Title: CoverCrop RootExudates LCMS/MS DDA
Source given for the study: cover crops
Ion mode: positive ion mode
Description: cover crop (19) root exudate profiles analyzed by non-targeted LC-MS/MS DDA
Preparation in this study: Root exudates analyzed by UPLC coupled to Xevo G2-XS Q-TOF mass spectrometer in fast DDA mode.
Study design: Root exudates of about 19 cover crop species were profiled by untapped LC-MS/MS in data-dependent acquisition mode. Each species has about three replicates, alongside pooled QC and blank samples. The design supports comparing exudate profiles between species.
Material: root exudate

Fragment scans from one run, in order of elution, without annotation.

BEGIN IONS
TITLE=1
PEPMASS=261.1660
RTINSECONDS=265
83.088 14
97.041 100
98.046 5
117.069 8
117.083 5
131.093 7
139.006 4
143.084 6
162.104 8
174.099 4
175.077 6
179.113 9
179.123 31
180.128 9
180.150 4
197.126 4
203.071 8
215.088 4
END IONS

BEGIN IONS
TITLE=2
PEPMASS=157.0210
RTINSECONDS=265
84.022 3
89.039 8
91.054 5
103.055 5
109.034 10
111.043 100
111.050 16
112.054 14
115.056 3
116.057 5
127.054 4
127.061 4
128.064 26
129.073 10
130.065 6
141.070 8
142.082 22
143.078 16
END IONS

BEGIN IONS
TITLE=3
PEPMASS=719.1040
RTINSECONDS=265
263.031 3
361.027 3
379.034 100
380.039 10
380.053 2
477.033 3
495.048 29
496.055 6
603.103 3
604.114 2
END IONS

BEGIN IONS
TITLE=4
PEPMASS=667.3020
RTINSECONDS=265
443.163 100
609.302 64
END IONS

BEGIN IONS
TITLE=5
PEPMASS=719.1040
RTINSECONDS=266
263.024 2
361.021 2
379.035 100
380.026 2
380.040 8
495.046 29
496.048 7
603.113 4
END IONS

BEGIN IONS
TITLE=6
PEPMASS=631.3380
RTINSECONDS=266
89.060 45
99.045 24
125.063 11
133.087 100
134.092 11
155.069 25
155.082 21
199.099 18
239.149 18
245.130 10
287.158 11
331.182 11
367.206 14
394.009 16
419.223 9
439.057 12
485.771 13
631.342 22
END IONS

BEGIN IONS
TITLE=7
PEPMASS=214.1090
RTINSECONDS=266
83.083 20
83.091 14
86.061 100
90.903 10
90.914 13
93.034 13
93.039 10
96.045 24
109.078 10
111.045 15
114.055 48
114.095 12
115.056 20
121.029 46
121.039 18
129.072 10
170.098 18
198.096 10
END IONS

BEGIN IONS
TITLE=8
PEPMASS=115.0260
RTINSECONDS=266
62.011 3
63.026 11
65.037 2
74.013 8
75.010 5
85.006 4
89.041 100
90.044 8
90.049 3
102.049 2
113.040 3
END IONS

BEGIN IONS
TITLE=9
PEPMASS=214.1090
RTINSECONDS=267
55.051 5
83.088 10
86.061 100
86.068 24
87.065 7
93.039 7
96.045 6
99.008 6
111.048 12
114.054 33
115.062 6
121.025 33
121.035 7
127.057 11
141.074 17
145.069 5
168.141 8
169.139 7
END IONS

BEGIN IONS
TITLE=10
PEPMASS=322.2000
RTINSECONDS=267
109.064 11
113.022 10
115.003 11
115.010 28
131.085 21
137.093 18
149.098 20
159.012 100
159.118 25
160.016 10
164.109 10
178.139 13
182.116 31
194.090 16
207.070 14
264.193 24
304.227 22
305.195 11
END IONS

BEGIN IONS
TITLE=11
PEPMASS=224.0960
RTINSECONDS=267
77.040 5
97.944 4
97.966 4
97.972 5
105.059 12
105.071 10
107.093 5
109.103 6
119.084 5
123.069 100
124.051 26
124.068 13
129.075 5
137.102 5
142.055 9
165.088 4
178.120 7
178.129 10
END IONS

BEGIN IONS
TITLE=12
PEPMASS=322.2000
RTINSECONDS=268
96.998 20
115.012 33
119.084 17
119.091 21
133.065 17
137.092 24
137.105 26
159.014 100
159.118 70
160.024 22
160.118 17
163.120 16
179.111 25
182.120 45
223.143 18
235.062 29
240.171 17
264.198 52
END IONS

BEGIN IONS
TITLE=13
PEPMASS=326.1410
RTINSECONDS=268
97.066 5
112.112 8
138.052 6
150.028 6
152.124 5
172.078 5
182.103 7
182.147 5
195.119 6
216.110 5
226.087 15
227.077 6
228.063 7
244.098 100
245.106 19
253.121 4
285.104 12
308.223 8
END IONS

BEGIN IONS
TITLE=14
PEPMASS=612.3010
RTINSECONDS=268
216.104 55
255.078 58
318.061 61
325.128 65
330.198 60
345.097 95
401.024 56
442.100 77
447.287 79
448.163 66
451.244 61
482.345 58
483.216 85
488.007 82
529.110 65
536.754 65
594.213 100
594.264 63
END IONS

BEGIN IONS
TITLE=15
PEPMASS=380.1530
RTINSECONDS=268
82.071 23
98.071 100
98.077 60
99.006 27
112.113 40
120.049 26
136.049 30
149.023 81
157.053 29
207.065 46
229.087 29
243.152 34
265.107 46
275.164 25
280.186 23
298.107 42
298.173 25
299.137 33
END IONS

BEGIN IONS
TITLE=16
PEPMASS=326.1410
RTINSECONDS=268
83.059 4
112.121 6
137.046 4
138.055 10
169.097 4
182.156 6
203.119 4
216.113 4
225.120 4
226.083 16
226.099 6
227.090 8
235.106 4
244.099 100
245.093 4
245.111 4
262.106 4
281.256 4
END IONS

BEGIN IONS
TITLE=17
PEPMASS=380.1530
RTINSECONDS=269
70.071 16
85.068 24
98.071 100
98.076 53
99.010 14
112.114 43
149.015 12
149.023 20
149.032 35
157.052 21
175.113 15
178.091 14
189.063 21
206.156 16
207.141 13
215.096 18
323.180 17
362.161 18
END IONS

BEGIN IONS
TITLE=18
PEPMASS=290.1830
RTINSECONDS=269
77.040 6
96.020 6
107.075 6
110.059 8
112.117 8
121.087 6
133.066 7
135.082 9
138.080 7
180.050 8
186.121 10
190.091 6
190.123 35
208.099 8
208.135 100
208.150 13
209.135 9
249.114 9
END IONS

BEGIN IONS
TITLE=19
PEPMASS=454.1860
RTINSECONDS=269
94.035 28
112.111 30
114.094 38
122.028 100
127.048 34
140.033 31
140.040 26
207.068 61
216.055 28
231.125 34
314.065 39
317.146 29
366.163 33
372.106 61
393.194 60
393.251 34
436.237 43
454.187 30
END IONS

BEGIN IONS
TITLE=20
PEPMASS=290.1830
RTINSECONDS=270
81.071 7
83.088 8
107.050 13
107.071 9
110.061 20
131.046 5
135.079 16
146.098 12
157.122 5
190.122 23
190.135 11
192.068 8
192.144 13
200.085 7
208.134 100
209.128 9
249.111 6
290.184 9
END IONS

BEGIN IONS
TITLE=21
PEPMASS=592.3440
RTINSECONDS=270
89.056 13
89.063 29
89.068 10
90.069 9
133.087 100
134.092 22
149.027 10
177.115 31
177.124 29
311.189 12
389.255 9
428.178 9
444.193 9
478.752 10
511.221 11
575.185 15
575.273 14
592.342 31
END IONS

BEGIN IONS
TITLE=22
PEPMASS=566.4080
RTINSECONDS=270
96.087 2
112.114 4
209.162 4
209.170 3
228.162 4
285.094 3
322.242 4
322.252 5
327.093 2
435.336 12
436.340 6
453.337 3
454.353 3
503.222 4
517.743 4
530.432 3
548.420 100
549.420 31
END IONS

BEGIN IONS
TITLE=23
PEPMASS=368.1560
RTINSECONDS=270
119.088 4
149.023 4
169.091 7
180.079 3
207.061 3
209.089 3
209.133 3
226.085 4
240.099 8
243.120 4
268.096 7
286.110 100
286.124 19
287.114 17
297.225 4
311.192 7
350.118 4
356.920 3
END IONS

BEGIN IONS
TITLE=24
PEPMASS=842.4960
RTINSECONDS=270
89.059 4
99.044 3
133.082 6
133.089 17
175.099 4
177.117 9
265.169 7
285.147 4
287.152 7
331.173 7
375.205 9
560.233 3
587.325 4
813.439 5
825.476 100
826.467 19
826.503 6
842.491 38
END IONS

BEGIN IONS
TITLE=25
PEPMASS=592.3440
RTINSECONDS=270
87.042 11
87.049 8
89.061 82
89.070 14
131.070 15
133.086 100
134.088 16
134.097 21
175.099 8
177.114 37
208.142 7
215.125 14
222.151 15
448.197 10
530.753 7
555.756 8
575.315 8
575.395 9
END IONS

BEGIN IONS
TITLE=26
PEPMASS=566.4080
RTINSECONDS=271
96.082 3
209.163 7
228.158 5
287.180 4
322.250 15
340.265 5
365.085 3
397.110 3
435.326 15
435.345 15
436.328 3
436.346 5
453.353 4
464.212 3
507.265 3
548.416 100
549.231 4
549.425 48
END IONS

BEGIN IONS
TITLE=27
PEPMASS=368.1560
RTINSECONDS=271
112.113 5
149.063 4
168.087 5
170.110 4
178.070 7
226.085 3
240.099 4
242.145 4
250.094 3
262.075 3
268.094 12
269.103 4
286.109 100
287.104 4
287.122 5
305.114 3
345.750 8
350.256 3
END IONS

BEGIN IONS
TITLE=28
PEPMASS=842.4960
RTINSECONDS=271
111.046 7
133.089 19
155.079 9
177.111 16
239.158 9
243.124 8
263.161 6
287.153 10
331.168 7
331.184 9
375.199 5
391.672 5
551.311 5
662.998 5
763.349 5
825.467 100
826.468 50
842.503 30
END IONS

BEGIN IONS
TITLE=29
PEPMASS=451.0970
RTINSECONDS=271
149.031 12
193.046 16
193.055 15
207.067 14
219.033 12
233.046 19
237.076 100
237.091 21
245.072 28
277.073 11
335.107 15
347.080 16
347.091 11
370.141 22
393.079 11
433.176 13
433.205 10
434.167 11
END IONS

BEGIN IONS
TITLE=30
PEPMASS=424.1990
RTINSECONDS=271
124.076 21
129.053 21
157.052 88
198.140 21
207.082 29
215.086 26
215.096 76
263.025 24
265.110 100
265.134 25
268.096 31
274.985 23
276.116 23
287.116 23
320.089 24
320.233 27
342.083 31
406.239 22
END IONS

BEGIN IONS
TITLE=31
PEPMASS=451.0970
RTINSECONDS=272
112.110 31
149.021 47
165.021 27
193.044 37
207.069 41
219.031 44
237.071 100
237.081 64
238.078 33
246.270 23
263.178 22
303.102 23
305.119 34
335.111 75
347.074 38
347.090 60
375.073 24
433.196 55
END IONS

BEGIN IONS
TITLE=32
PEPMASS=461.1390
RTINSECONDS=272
149.023 16
149.032 5
171.059 3
171.067 11
174.151 4
179.034 43
180.034 3
207.064 22
208.073 5
215.053 5
229.047 11
229.068 100
230.048 4
269.102 60
270.099 5
287.112 11
357.118 30
358.123 10
END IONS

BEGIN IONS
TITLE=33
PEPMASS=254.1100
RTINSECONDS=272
91.058 23
98.060 11
108.079 9
110.032 9
110.072 20
128.062 13
135.052 9
136.044 58
137.029 18
144.082 11
153.060 20
153.071 9
154.048 34
154.056 100
155.042 11
209.124 9
213.088 11
226.086 11
END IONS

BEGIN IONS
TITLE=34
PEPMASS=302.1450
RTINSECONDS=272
108.083 14
120.081 22
123.069 15
179.014 16
186.130 100
200.145 39
201.150 15
212.143 19
220.135 52
221.143 23
221.151 18
238.055 19
238.157 46
256.172 67
266.043 22
274.178 14
284.168 48
285.157 18
END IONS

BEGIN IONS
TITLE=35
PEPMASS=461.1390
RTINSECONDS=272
149.023 16
150.028 7
171.067 9
179.033 42
193.046 5
207.067 32
215.059 16
229.049 29
229.070 100
255.086 8
269.099 64
269.116 9
270.111 6
287.108 12
287.121 6
357.112 25
357.125 20
358.122 7
END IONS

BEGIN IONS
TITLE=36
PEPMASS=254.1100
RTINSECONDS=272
98.063 24
110.055 14
110.062 49
126.056 24
136.036 23
136.043 29
137.027 33
146.104 16
151.040 21
153.073 20
154.054 100
155.033 15
155.059 26
172.061 26
173.100 18
208.081 15
240.093 29
254.112 20
END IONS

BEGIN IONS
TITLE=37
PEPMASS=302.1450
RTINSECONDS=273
148.977 16
152.048 14
155.084 13
158.097 13
158.108 23
167.087 20
186.127 22
205.115 13
220.140 53
228.171 16
228.182 28
238.046 33
238.163 27
256.175 100
257.090 16
266.047 55
267.089 14
284.165 37
END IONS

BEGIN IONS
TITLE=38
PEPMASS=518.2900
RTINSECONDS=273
74.039 24
87.050 24
89.060 100
112.109 23
133.086 87
133.094 26
207.072 35
229.050 25
240.145 55
254.184 30
369.099 37
398.167 24
415.259 24
417.230 35
471.372 27
501.275 33
502.220 27
518.283 92
END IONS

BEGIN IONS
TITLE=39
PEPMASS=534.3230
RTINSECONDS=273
87.046 6
89.058 37
89.065 17
90.062 6
91.068 5
131.069 6
133.086 100
177.053 6
177.118 21
241.204 6
259.077 10
275.097 7
325.077 6
328.168 7
368.152 5
421.101 5
516.164 6
534.325 14
END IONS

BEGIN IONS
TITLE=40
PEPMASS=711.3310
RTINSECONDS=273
195.081 1
324.165 1
351.186 1
405.138 1
451.257 1
471.875 1
477.177 1
501.798 1
514.246 1
596.272 1
623.801 1
631.340 1
640.164 1
653.334 1
657.134 1
693.493 1
693.519 1
711.341 100
END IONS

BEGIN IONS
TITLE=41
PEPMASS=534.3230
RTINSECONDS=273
87.041 6
89.061 50
101.060 5
133.087 100
134.094 10
177.110 18
177.120 12
178.116 6
194.179 6
218.243 5
221.141 8
243.122 6
297.204 6
309.153 11
353.170 7
451.139 6
490.277 5
516.243 14
END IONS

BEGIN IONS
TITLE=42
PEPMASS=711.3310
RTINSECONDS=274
208.164 75
337.211 67
358.287 86
372.194 92
449.171 100
457.130 73
470.369 61
522.195 84
580.398 81
602.824 78
693.477 91
END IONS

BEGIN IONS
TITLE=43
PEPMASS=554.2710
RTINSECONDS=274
137.062 9
153.059 7
159.049 8
183.155 7
216.126 8
248.140 9
275.131 60
293.135 87
293.146 100
294.136 11
294.147 29
310.155 7
352.212 7
357.163 13
369.223 9
419.188 7
503.157 9
537.122 15
END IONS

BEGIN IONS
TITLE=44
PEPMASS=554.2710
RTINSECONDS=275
135.083 8
153.064 8
162.119 8
191.067 9
247.128 7
247.145 6
257.123 6
265.114 14
265.124 7
273.096 6
275.134 13
289.065 7
293.145 100
294.142 20
298.150 6
362.200 9
536.322 17
536.369 9
END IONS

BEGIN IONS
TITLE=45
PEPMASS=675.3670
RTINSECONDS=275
87.044 19
89.061 70
95.057 15
99.045 24
125.060 30
125.075 17
131.073 22
133.086 100
133.094 49
151.106 26
155.071 79
199.094 29
243.129 16
305.163 26
349.190 16
416.141 19
604.291 15
659.221 22
END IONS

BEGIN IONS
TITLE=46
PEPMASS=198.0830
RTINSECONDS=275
71.013 10
72.997 14
83.086 35
97.994 11
98.023 21
99.003 25
99.011 100
109.989 18
116.038 58
116.981 11
125.997 18
128.064 13
129.070 10
152.063 12
156.089 12
156.098 15
183.108 17
183.119 10
END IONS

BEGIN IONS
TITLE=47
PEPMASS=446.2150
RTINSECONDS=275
101.066 29
130.034 25
140.149 25
149.020 27
155.087 36
157.085 27
197.130 31
207.071 42
262.148 26
264.065 34
275.151 38
281.115 26
312.118 38
364.141 34
365.177 28
406.092 26
406.174 27
428.264 100
END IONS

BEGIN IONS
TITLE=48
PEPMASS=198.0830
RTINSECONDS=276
53.005 11
55.054 18
74.059 12
83.092 16
91.053 23
98.026 15
99.005 38
99.010 99
109.990 19
115.053 12
116.033 100
128.065 11
141.077 15
156.092 20
170.098 11
171.997 13
182.100 29
183.066 24
END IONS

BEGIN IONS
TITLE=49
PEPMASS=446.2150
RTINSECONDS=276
99.041 27
116.108 36
139.115 21
140.151 40
151.111 24
164.038 23
193.129 25
204.101 23
207.067 100
230.005 23
246.155 27
297.170 56
318.056 22
361.202 25
364.180 24
386.282 34
444.293 26
446.220 70
END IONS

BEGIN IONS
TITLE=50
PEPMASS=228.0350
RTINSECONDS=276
83.085 9
100.959 12
105.033 59
124.040 20
127.052 8
128.063 14
129.067 7
145.083 5
147.087 6
154.062 7
155.050 13
156.082 6
157.074 8
171.125 7
182.062 100
183.066 8
184.081 12
210.072 9
END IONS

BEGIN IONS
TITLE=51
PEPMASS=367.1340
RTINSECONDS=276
100.116 84
112.040 43
112.111 86
115.007 41
119.091 36
138.051 51
149.021 38
157.004 49
175.051 47
204.980 80
204.990 41
207.032 39
207.165 41
251.086 42
285.110 40
286.110 47
292.184 53
367.135 100
END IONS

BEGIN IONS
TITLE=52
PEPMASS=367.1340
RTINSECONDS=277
112.115 50
113.123 17
115.011 17
149.025 19
160.993 31
161.002 27
166.167 16
193.050 18
204.981 100
204.993 32
209.081 26
215.087 16
224.125 31
240.098 17
258.170 21
286.103 45
323.101 22
349.157 25
END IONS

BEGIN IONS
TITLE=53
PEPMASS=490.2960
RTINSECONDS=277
89.060 73
103.075 100
133.088 87
146.048 12
147.101 36
157.154 16
166.137 17
177.111 34
193.053 13
264.023 12
344.104 15
385.711 13
388.070 21
391.148 25
403.178 12
430.192 13
431.226 21
490.290 36
END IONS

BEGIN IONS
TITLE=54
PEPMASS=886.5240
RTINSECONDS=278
133.083 7
133.089 15
177.111 13
178.121 7
199.094 6
219.121 8
243.117 5
287.149 9
437.268 17
619.565 9
675.380 6
781.457 4
825.463 5
841.277 4
869.496 100
870.506 60
871.500 13
886.511 24
END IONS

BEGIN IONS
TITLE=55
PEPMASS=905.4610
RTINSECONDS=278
646.139 2
876.040 1
905.460 100
END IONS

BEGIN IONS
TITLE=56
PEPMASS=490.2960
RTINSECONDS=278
89.059 40
103.077 100
111.089 10
133.088 13
147.102 30
151.117 21
157.054 11
174.165 19
177.112 13
207.066 13
253.991 14
296.160 14
346.168 11
380.126 11
397.118 13
408.170 11
412.175 20
434.266 12
END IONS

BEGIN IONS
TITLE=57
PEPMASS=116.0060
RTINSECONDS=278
53.001 16
61.009 22
65.040 33
89.038 51
89.043 29
91.054 100
END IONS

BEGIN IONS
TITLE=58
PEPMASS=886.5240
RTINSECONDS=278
89.057 12
133.083 26
133.095 11
177.117 11
221.140 20
243.110 11
283.197 29
287.152 32
331.178 33
375.223 22
587.329 25
720.702 13
740.168 9
782.435 11
869.486 100
869.519 62
870.506 86
886.532 56
END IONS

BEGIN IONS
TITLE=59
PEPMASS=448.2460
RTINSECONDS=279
149.027 100
175.057 39
181.135 38
189.144 60
207.068 47
221.090 36
222.151 50
235.135 72
246.112 50
265.119 47
324.219 48
332.037 57
333.223 44
366.183 62
366.198 49
368.141 43
389.213 40
431.285 48
END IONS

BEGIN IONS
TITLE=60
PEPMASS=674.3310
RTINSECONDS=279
207.064 54
242.000 44
321.090 60
369.139 43
372.250 70
375.223 40
392.067 43
466.160 55
531.199 40
592.185 43
594.272 39
635.120 48
649.476 50
657.178 64
657.299 70
658.193 100
END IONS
